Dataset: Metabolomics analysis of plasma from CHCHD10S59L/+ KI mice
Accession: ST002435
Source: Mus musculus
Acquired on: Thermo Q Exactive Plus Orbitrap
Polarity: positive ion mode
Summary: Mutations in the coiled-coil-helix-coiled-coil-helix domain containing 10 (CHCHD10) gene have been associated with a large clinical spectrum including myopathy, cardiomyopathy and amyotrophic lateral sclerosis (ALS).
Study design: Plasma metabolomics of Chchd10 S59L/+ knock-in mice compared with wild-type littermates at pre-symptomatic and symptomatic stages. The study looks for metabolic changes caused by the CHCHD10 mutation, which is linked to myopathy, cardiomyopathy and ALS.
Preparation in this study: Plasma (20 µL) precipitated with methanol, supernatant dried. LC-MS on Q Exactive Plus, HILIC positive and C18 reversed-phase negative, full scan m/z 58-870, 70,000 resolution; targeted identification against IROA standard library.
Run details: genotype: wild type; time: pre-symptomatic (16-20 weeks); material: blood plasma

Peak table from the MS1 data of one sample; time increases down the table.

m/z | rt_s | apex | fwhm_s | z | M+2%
285.048 | 114 | 8.8e5 | 7 | - | -
442.061 | 114 | 8.1e5 | 7 | - | -
391.055 | 114 | 7.9e5 | 7 | - | -
393.052 | 114 | 7.8e5 | 8 | - | -
717.064 | 114 | 7.4e5 | 7 | - | -
709.075 | 114 | 7.3e5 | 6 | 1 | -
503.052 | 114 | 5.5e5 | 7 | - | -
395.049 | 114 | 4.6e5 | 7 | - | -
495.064 | 114 | 4.0e5 | 7 | - | -
719.061 | 114 | 3.9e5 | 5 | - | -
181.038 | 114 | 3.8e5 | 7 | - | -
389.057 | 114 | 3.5e5 | 8 | - | -
552.061 | 114 | 3.0e5 | 2 | - | -
499.058 | 114 | 1.5e6 | 7 | - | -
497.061 | 114 | 1.2e6 | 7 | - | -
283.051 | 114 | 5.6e5 | 7 | - | -
450.049 | 114 | 5.1e5 | 9 | - | -
519.490 | 115 | 4.0e5 | 6 | 1 | -
61.035 | 115 | 3.5e5 | 2 | - | -
309.112 | 115 | 3.4e5 | 2 | - | -
130.062 | 116 | 5.4e5 | 2 | - | -
133.086 | 116 | 5.3e5 | 4 | - | -
89.060 | 116 | 5.2e5 | 4 | - | -
690.509 | 116 | 3.3e5 | 1 | 1 | -
173.067 | 116 | 9.9e5 | 2 | - | -
269.096 | 116 | 9.5e5 | 7 | 1 | -
177.091 | 116 | 3.0e5 | 3 | - | -
177.113 | 116 | 2.8e5 | 4 | - | -
62.038 | 116 | 1.1e6 | 4 | - | -
102.067 | 116 | 9.2e5 | 5 | - | -
230.139 | 116 | 8.0e5 | 4 | 1 | -
163.031 | 116 | 5.7e5 | 7 | - | -
179.026 | 116 | 4.5e5 | 5 | - | -
409.190 | 116 | 4.1e5 | 10 | - | -
205.042 | 117 | 1.9e6 | 6 | 1 | 30
177.047 | 117 | 1.5e6 | 6 | 1 | 28
461.133 | 117 | 6.6e5 | 5 | 1 | 39
268.074 | 117 | 5.1e5 | 4 | - | -
142.078 | 117 | 3.8e5 | 6 | - | -
489.165 | 117 | 3.7e5 | 2 | - | -
249.070 | 117 | 3.7e5 | 3 | - | -
222.069 | 117 | 3.7e5 | 9 | - | -
205.134 | 117 | 7.2e5 | 7 | 1 | -
185.165 | 117 | 6.1e5 | 6 | - | -
311.234 | 117 | 4.1e5 | 8 | - | -
305.260 | 117 | 3.6e5 | 5 | - | -
341.244 | 117 | 2.7e5 | 11 | - | -
233.101 | 117 | 2.5e5 | 7 | - | -
370.307 | 117 | 2.5e5 | 11 | - | -
226.144 | 117 | 2.0e6 | 6 | 1 | -
286.177 | 117 | 1.7e6 | 5 | 1 | 6
167.107 | 117 | 1.3e6 | 8 | 1 | -
191.107 | 117 | 1.1e6 | 6 | - | -
320.138 | 117 | 1.0e6 | 4 | 1 | 27
447.290 | 117 | 8.0e5 | 2 | 1 | -
327.229 | 117 | 5.7e5 | 7 | 1 | -
323.234 | 117 | 5.2e5 | 7 | 1 | -
325.213 | 117 | 4.4e5 | 6 | 1 | -
193.098 | 117 | 4.0e5 | 6 | - | -
228.171 | 117 | 3.8e5 | 5 | - | -
245.937 | 117 | 3.3e5 | 2 | - | -
275.197 | 117 | 2.8e5 | 2 | - | -
168.139 | 117 | 2.7e5 | 5 | - | -
365.164 | 118 | 5.6e5 | 4 | 1 | 37
309.218 | 118 | 4.7e5 | 6 | 1 | -
550.851 | 118 | 9.8e5 | 4 | - | -
433.274 | 118 | 8.5e5 | 7 | 1 | -
173.129 | 118 | 7.7e5 | 5 | - | -
340.260 | 118 | 4.0e5 | 6 | - | -
209.118 | 118 | 3.0e5 | 7 | - | -
513.819 | 118 | 4.5e5 | 3 | - | -
509.824 | 118 | 6.0e5 | 5 | 1 | 22
530.349 | 118 | 3.1e5 | 4 | - | -
126.092 | 118 | 2.6e5 | 4 | - | -
259.166 | 119 | 1.3e6 | 4 | 1 | -
388.216 | 119 | 8.2e5 | 6 | 1 | -
527.834 | 119 | 5.1e5 | 4 | - | -
332.171 | 119 | 2.5e5 | 8 | - | -
357.239 | 119 | 1.9e6 | 5 | 1 | -
573.360 | 119 | 5.2e5 | 16 | 2 | -
313.213 | 119 | 4.1e5 | 5 | 1 | -
551.850 | 119 | 3.5e5 | 6 | - | -
236.092 | 120 | 1.2e6 | 3 | 1 | -
258.171 | 120 | 6.4e5 | 5 | - | -
319.202 | 120 | 3.9e5 | 7 | - | -
402.298 | 120 | 2.6e5 | 6 | - | -
218.139 | 120 | 3.7e5 | 9 | - | -
270.121 | 121 | 2.6e5 | 7 | - | -
339.229 | 121 | 8.3e5 | 10 | 1 | -
321.218 | 121 | 3.1e5 | 10 | - | -
551.347 | 121 | 2.4e5 | 7 | - | -
438.298 | 121 | 3.2e5 | 4 | - | -
253.094 | 121 | 2.9e5 | 6 | - | -
231.171 | 122 | 1.2e6 | 6 | - | -
329.244 | 122 | 5.4e5 | 6 | 1 | -
121.040 | 122 | 4.8e5 | 4 | - | -
186.113 | 122 | 3.3e5 | 5 | - | -
128.107 | 122 | 2.7e5 | 7 | - | -
343.224 | 122 | 2.7e5 | 7 | - | -
256.074 | 122 | 9.2e5 | 7 | 1 | 34
233.150 | 122 | 6.7e5 | 3 | 1 | -
153.041 | 122 | 4.1e5 | 5 | - | -
247.014 | 122 | 3.7e5 | 4 | - | -
133.076 | 123 | 7.0e5 | 14 | - | -
155.107 | 123 | 2.0e6 | 10 | - | -
173.118 | 123 | 6.1e5 | 11 | - | -
541.332 | 123 | 3.3e5 | 9 | 1 | -
279.138 | 123 | 2.7e5 | 6 | - | -
183.102 | 123 | 2.7e5 | 5 | - | -
227.176 | 124 | 8.0e5 | 5 | 1 | -
217.192 | 124 | 3.3e5 | 9 | - | -
136.112 | 124 | 1.4e6 | 3 | - | -
332.332 | 124 | 3.5e5 | 5 | - | -
229.090 | 124 | 2.7e5 | 5 | - | -
143.082 | 124 | 5.4e5 | 5 | - | -
72.045 | 124 | 4.1e5 | 7 | - | -
291.244 | 124 | 3.3e5 | 12 | - | -
108.081 | 124 | 2.7e5 | 15 | - | -
173.157 | 124 | 2.7e5 | 6 | - | -
173.137 | 124 | 5.9e5 | 10 | - | -
151.097 | 124 | 3.4e5 | 26 | - | -
67.055 | 124 | 3.4e5 | 12 | - | -
245.150 | 124 | 3.1e5 | 5 | - | -
227.103 | 124 | 2.8e5 | 7 | - | -
189.058 | 125 | 1.7e6 | 6 | - | -
430.128 | 125 | 1.5e6 | 6 | 1 | 34
194.115 | 125 | 8.2e5 | 6 | - | -
336.229 | 125 | 7.1e5 | 7 | 1 | -
125.060 | 125 | 1.6e6 | 6 | 1 | -
119.086 | 125 | 9.3e5 | 7 | - | -
292.158 | 125 | 5.2e5 | 5 | - | -
634.945 | 125 | 4.8e5 | 6 | 1 | -
238.100 | 125 | 3.4e5 | 26 | - | -
91.055 | 125 | 2.6e5 | 7 | - | -
137.096 | 125 | 1.9e6 | 6 | 1 | -
254.148 | 125 | 1.3e6 | 6 | 1 | -
126.128 | 125 | 6.4e5 | 7 | - | -
180.102 | 125 | 1.2e6 | 7 | 1 | -
259.129 | 125 | 1.1e6 | 4 | 1 | -
215.153 | 125 | 5.5e5 | 6 | - | -
152.107 | 125 | 3.3e5 | 7 | - | -
136.112 | 126 | 1.4e6 | 6 | 1 | -
236.137 | 126 | 9.7e5 | 6 | 1 | -
367.271 | 126 | 7.2e5 | 6 | - | -
118.066 | 127 | 4.9e5 | 18 | - | -
212.129 | 127 | 3.7e5 | 6 | - | -
195.113 | 127 | 2.6e5 | 5 | - | -
111.081 | 127 | 2.6e5 | 12 | - | -
243.080 | 127 | 2.5e5 | 8 | - | -
655.500 | 127 | 5.5e5 | 4 | 1 | -
272.161 | 127 | 3.7e5 | 5 | - | -
499.315 | 127 | 2.9e5 | 5 | 2 | -
129.066 | 127 | 1.1e6 | 4 | - | -
256.176 | 127 | 6.0e5 | 5 | 1 | -
284.208 | 127 | 4.4e5 | 5 | - | -
177.091 | 127 | 4.2e5 | 6 | - | -
338.343 | 128 | 5.0e5 | 1 | - | -
530.349 | 128 | 3.8e5 | 1 | - | -
485.291 | 128 | 2.4e5 | 2 | - | -
461.134 | 129 | 2.8e5 | 5 | 1 | -
261.182 | 129 | 3.3e5 | 3 | - | -
326.379 | 129 | 1.7e6 | 3 | 1 | -
285.182 | 129 | 1.0e6 | 9 | - | -
204.069 | 129 | 4.3e5 | 4 | - | -
163.076 | 129 | 4.1e5 | 9 | - | -
168.066 | 129 | 3.2e5 | 7 | - | -
301.177 | 129 | 1.2e6 | 6 | 1 | -
216.124 | 129 | 5.5e5 | 4 | - | -
150.055 | 129 | 3.9e5 | 6 | - | -
521.830 | 129 | 3.5e5 | 2 | 2 | -
153.091 | 129 | 2.6e5 | 5 | - | -
304.301 | 130 | 6.8e5 | 4 | 1 | -
115.051 | 130 | 9.7e5 | 5 | - | -
346.235 | 130 | 2.7e5 | 5 | - | -
266.114 | 130 | 1.4e6 | 4 | - | -
130.159 | 130 | 4.2e5 | 31 | - | -
521.329 | 130 | 3.8e5 | 5 | 1 | -
265.101 | 132 | 1.2e6 | 6 | 1 | -
123.081 | 132 | 5.2e5 | 11 | - | -
427.118 | 132 | 4.6e5 | 5 | - | -
159.102 | 132 | 4.0e5 | 5 | - | -
225.160 | 132 | 2.8e5 | 13 | - | -
442.292 | 132 | 5.7e5 | 5 | - | -
198.110 | 132 | 4.4e5 | 5 | - | -
299.197 | 132 | 2.9e5 | 5 | - | -
151.062 | 132 | 3.7e5 | 6 | - | -
83.061 | 133 | 1.4e6 | 32 | 1 | -
174.055 | 133 | 6.9e5 | 24 | - | -
285.218 | 133 | 1.3e6 | 20 | - | -
595.373 | 133 | 6.6e5 | 12 | 2 | -
100.040 | 133 | 5.1e5 | 5 | - | -
227.212 | 134 | 2.7e5 | 10 | - | -
108.045 | 134 | 1.3e6 | 5 | 1 | -
177.066 | 134 | 1.1e6 | 4 | 1 | -
127.076 | 134 | 2.9e5 | 5 | - | -
596.376 | 134 | 2.7e5 | 6 | - | -
355.224 | 136 | 2.6e5 | 11 | - | -
417.258 | 136 | 4.5e5 | 4 | 1 | -
109.032 | 137 | 2.5e5 | 4 | - | -
183.113 | 137 | 1.2e6 | 5 | 1 | -
207.150 | 137 | 8.4e5 | 7 | - | -
95.086 | 137 | 8.0e5 | 22 | - | -
416.148 | 137 | 5.6e5 | 7 | - | -
112.113 | 137 | 5.0e5 | 5 | - | -
185.165 | 137 | 3.2e5 | 6 | - | -
74.097 | 138 | 2.0e6 | 30 | 1 | -
254.187 | 139 | 3.4e5 | 7 | 1 | -
356.255 | 140 | 2.7e5 | 9 | - | -
484.318 | 140 | 2.4e5 | 6 | 1 | -
259.166 | 140 | 6.1e5 | 6 | 1 | -
403.366 | 140 | 5.5e5 | 4 | 1 | -
242.139 | 140 | 5.5e5 | 7 | - | -
417.381 | 140 | 4.0e5 | 7 | 1 | -
385.355 | 140 | 2.7e5 | 4 | - | -
172.097 | 140 | 3.6e5 | 4 | - | -
180.100 | 141 | 5.4e5 | 3 | - | -
73.029 | 141 | 2.9e5 | 31 | - | -
137.027 | 142 | 9.8e5 | 3 | - | -
378.165 | 142 | 6.6e5 | 5 | 1 | -
119.017 | 142 | 5.9e5 | 3 | - | -
222.122 | 142 | 5.4e5 | 3 | - | -
240.132 | 142 | 4.8e5 | 3 | - | -
344.215 | 142 | 4.4e5 | 11 | 1 | -
214.253 | 142 | 3.8e5 | 14 | - | -
283.112 | 142 | 9.8e5 | 7 | - | -
254.148 | 142 | 5.2e5 | 3 | - | -
283.176 | 143 | 1.4e6 | 5 | 1 | -
85.102 | 143 | 1.3e6 | 5 | - | -
245.150 | 143 | 1.2e6 | 4 | 1 | -
200.238 | 143 | 1.1e6 | 13 | 1 | -
230.139 | 143 | 6.0e5 | 6 | - | -
236.138 | 143 | 4.7e5 | 4 | - | -
233.064 | 143 | 2.7e5 | 3 | - | -
300.202 | 144 | 1.1e6 | 4 | - | -
237.088 | 144 | 6.4e5 | 4 | - | -
267.132 | 144 | 5.7e5 | 2 | - | -
417.222 | 144 | 5.2e5 | 6 | - | -
219.077 | 144 | 5.2e5 | 4 | - | -
391.206 | 144 | 3.3e5 | 6 | - | -
468.227 | 144 | 2.7e5 | 3 | - | -
85.102 | 144 | 1.6e6 | 6 | - | -
438.094 | 144 | 8.8e5 | 4 | 1 | -
578.871 | 144 | 6.1e5 | 7 | - | -
435.206 | 144 | 3.9e5 | 4 | 1 | 37
207.027 | 144 | 3.8e5 | 2 | - | -
543.342 | 144 | 3.7e5 | 5 | - | -
430.365 | 144 | 2.8e5 | 3 | - | -
125.001 | 144 | 2.4e5 | 2 | - | -
264.109 | 144 | 1.2e6 | 7 | 1 | -
113.133 | 144 | 5.5e5 | 18 | - | -
138.995 | 144 | 5.1e5 | 2 | - | -
272.968 | 144 | 2.7e5 | 3 | - | -
368.426 | 144 | 2.4e5 | 4 | - | -
486.824 | 145 | 6.2e5 | 27 | - | -
141.010 | 145 | 6.1e5 | 7 | - | -
429.222 | 145 | 1.0e6 | 6 | - | -
298.115 | 145 | 7.2e5 | 5 | - | -
115.054 | 145 | 6.5e5 | 2 | - | -
398.101 | 145 | 4.7e5 | 3 | - | -
128.062 | 145 | 4.6e5 | 7 | - | -
246.098 | 145 | 3.2e5 | 6 | - | -
169.195 | 145 | 3.2e5 | 12 | - | -
160.076 | 145 | 3.1e5 | 5 | - | -
282.090 | 145 | 2.9e5 | 5 | - | -
149.941 | 145 | 2.8e5 | 4 | - | -
284.115 | 145 | 2.8e5 | 3 | - | -
166.042 | 145 | 2.0e6 | 7 | - | -
417.115 | 145 | 1.3e6 | 5 | - | -
166.073 | 145 | 1.2e6 | 5 | - | -
244.080 | 145 | 1.1e6 | 12 | - | -
146.981 | 145 | 6.3e5 | 14 | - | -
213.983 | 145 | 6.1e5 | 7 | - | -
167.008 | 145 | 5.6e5 | 6 | - | -
314.197 | 145 | 4.8e5 | 5 | - | -
257.114 | 145 | 4.7e5 | 6 | - | -
389.227 | 145 | 3.7e5 | 3 | - | -
282.997 | 145 | 3.1e5 | 4 | - | -
620.882 | 145 | 2.9e5 | 4 | - | -
440.091 | 145 | 2.6e5 | 5 | - | -
172.089 | 145 | 2.4e5 | 2 | - | -
71.086 | 146 | 1.4e6 | 8 | - | -
271.202 | 146 | 9.4e5 | 13 | - | -
165.028 | 146 | 6.9e5 | 7 | - | -
504.835 | 146 | 6.4e5 | 28 | - | -
219.027 | 146 | 5.0e5 | 5 | - | -
251.067 | 146 | 4.1e5 | 4 | - | -
133.927 | 146 | 4.0e5 | 5 | - | -
67.055 | 146 | 3.3e5 | 4 | - | -
248.084 | 146 | 2.7e5 | 6 | - | -
383.117 | 146 | 2.5e5 | 8 | - | -
177.096 | 146 | 2.4e5 | 20 | - | -
189.047 | 146 | 2.0e6 | 7 | - | -
133.931 | 146 | 3.7e5 | 6 | - | -
411.187 | 146 | 3.4e5 | 4 | - | -
164.035 | 146 | 3.0e5 | 7 | - | -
299.565 | 146 | 2.9e5 | 2 | - | -
176.953 | 146 | 2.9e5 | 6 | - | -
145.069 | 146 | 2.7e5 | 6 | - | -
263.212 | 146 | 2.6e5 | 8 | - | -
432.813 | 146 | 2.5e5 | 5 | - | -
143.008 | 146 | 2.5e5 | 4 | - | -
128.951 | 146 | 2.8e5 | 6 | - | -
210.029 | 146 | 2.7e5 | 6 | - | -
140.992 | 146 | 2.7e5 | 3 | - | -
165.011 | 146 | 1.4e6 | 7 | - | -
138.995 | 146 | 6.3e5 | 5 | - | -
217.061 | 146 | 5.5e5 | 3 | - | -
322.522 | 146 | 3.0e5 | 3 | - | -
116.062 | 146 | 2.7e5 | 7 | - | -
205.062 | 146 | 2.6e5 | 3 | - | -
280.996 | 146 | 2.5e5 | 9 | - | -
274.964 | 146 | 2.5e5 | 3 | - | -
208.070 | 147 | 1.4e6 | 7 | - | -
139.988 | 147 | 1.1e6 | 6 | - | -
174.954 | 147 | 8.1e5 | 6 | - | -
409.190 | 147 | 7.6e5 | 5 | - | -
174.957 | 147 | 7.3e5 | 6 | - | -
151.031 | 147 | 6.9e5 | 7 | - | -
168.039 | 147 | 6.6e5 | 7 | - | -
115.054 | 147 | 6.2e5 | 5 | - | -
299.063 | 147 | 5.9e5 | 4 | - | -
141.984 | 147 | 5.3e5 | 2 | - | -
235.072 | 147 | 4.8e5 | 4 | - | -
453.031 | 147 | 4.4e5 | 6 | - | -
153.070 | 147 | 4.4e5 | 5 | - | -
528.852 | 147 | 4.3e5 | 19 | - | -
154.967 | 147 | 4.3e5 | 8 | - | -
195.993 | 147 | 3.9e5 | 8 | - | -
154.078 | 147 | 3.4e5 | 7 | - | -
138.092 | 147 | 3.1e5 | 5 | - | -
430.225 | 147 | 2.9e5 | 6 | - | -
99.000 | 147 | 2.6e5 | 6 | - | -
106.087 | 147 | 1.7e6 | 22 | - | -
144.982 | 147 | 1.3e6 | 12 | - | -
165.047 | 147 | 8.8e5 | 6 | - | -
315.192 | 147 | 6.8e5 | 5 | - | -
222.069 | 147 | 3.3e5 | 5 | - | -
138.011 | 147 | 2.9e5 | 7 | - | -
311.994 | 147 | 2.6e5 | 4 | - | -
131.930 | 147 | 1.1e6 | 6 | - | -
191.044 | 147 | 6.9e5 | 7 | - | -
129.070 | 147 | 3.9e5 | 7 | - | -
190.050 | 147 | 3.8e5 | 5 | - | -
246.134 | 147 | 2.9e5 | 6 | - | -
275.009 | 147 | 2.9e5 | 11 | - | -
233.983 | 147 | 1.0e6 | 14 | - | -
275.994 | 147 | 5.3e5 | 10 | - | -
226.046 | 147 | 4.8e5 | 8 | - | -
451.031 | 147 | 4.6e5 | 5 | - | -
270.967 | 147 | 4.2e5 | 4 | - | -
89.039 | 147 | 2.5e5 | 6 | - | -
224.173 | 148 | 6.3e5 | 5 | - | -
414.047 | 148 | 5.3e5 | 9 | - | -
300.061 | 148 | 3.7e5 | 2 | - | -
256.074 | 148 | 5.6e5 | 7 | - | -
279.092 | 148 | 4.3e5 | 5 | - | -
143.086 | 148 | 2.8e5 | 6 | - | -
410.194 | 148 | 2.5e5 | 5 | - | -
296.259 | 148 | 1.9e6 | 1 | - | -
280.264 | 148 | 1.1e6 | 1 | - | -
283.283 | 148 | 9.7e5 | 1 | - | -
338.343 | 148 | 6.8e5 | 2 | - | -
369.353 | 148 | 6.4e5 | 1 | - | -
284.295 | 148 | 4.5e5 | 1 | - | -
155.975 | 148 | 3.7e5 | 6 | - | -
226.180 | 148 | 3.2e5 | 1 | - | -
181.090 | 148 | 2.6e5 | 6 | - | -
373.107 | 148 | 3.3e5 | 6 | - | -
666.888 | 148 | 3.1e5 | 9 | - | -
113.964 | 149 | 6.6e5 | 10 | - | -
516.363 | 149 | 2.7e5 | 5 | - | -
106.087 | 149 | 1.7e6 | 2 | - | -
208.031 | 149 | 2.8e5 | 3 | - | -
69.034 | 149 | 2.6e5 | 6 | - | -
230.248 | 149 | 2.4e5 | 4 | - | -
123.092 | 149 | 2.4e5 | 10 | - | -
224.049 | 149 | 1.2e6 | 3 | - | -
528.345 | 149 | 5.4e5 | 3 | 1 | -
110.021 | 149 | 5.2e5 | 4 | - | -
207.027 | 149 | 4.2e5 | 3 | - | -
174.969 | 149 | 3.1e5 | 3 | - | -
435.396 | 149 | 2.8e5 | 11 | - | -
167.044 | 149 | 2.5e5 | 7 | - | -
392.211 | 150 | 4.4e5 | 9 | - | -
241.174 | 150 | 3.2e5 | 7 | - | -
274.979 | 150 | 2.5e5 | 2 | - | -
262.979 | 150 | 1.2e6 | 5 | - | -
154.991 | 150 | 4.8e5 | 9 | - | -
111.021 | 150 | 2.9e5 | 5 | - | -
294.004 | 150 | 2.0e6 | 9 | - | -
221.165 | 150 | 4.3e5 | 8 | - | -
466.177 | 150 | 3.2e5 | 9 | - | -
298.063 | 150 | 2.7e5 | 6 | - | -
85.029 | 150 | 2.0e6 | 7 | 1 | -
145.050 | 150 | 2.0e6 | 5 | 1 | -
97.029 | 150 | 8.0e5 | 8 | - | -
98.513 | 150 | 4.4e5 | 5 | - | -
410.052 | 150 | 4.3e5 | 7 | - | -
449.150 | 150 | 3.6e5 | 8 | - | -
109.029 | 150 | 3.2e5 | 5 | - | -
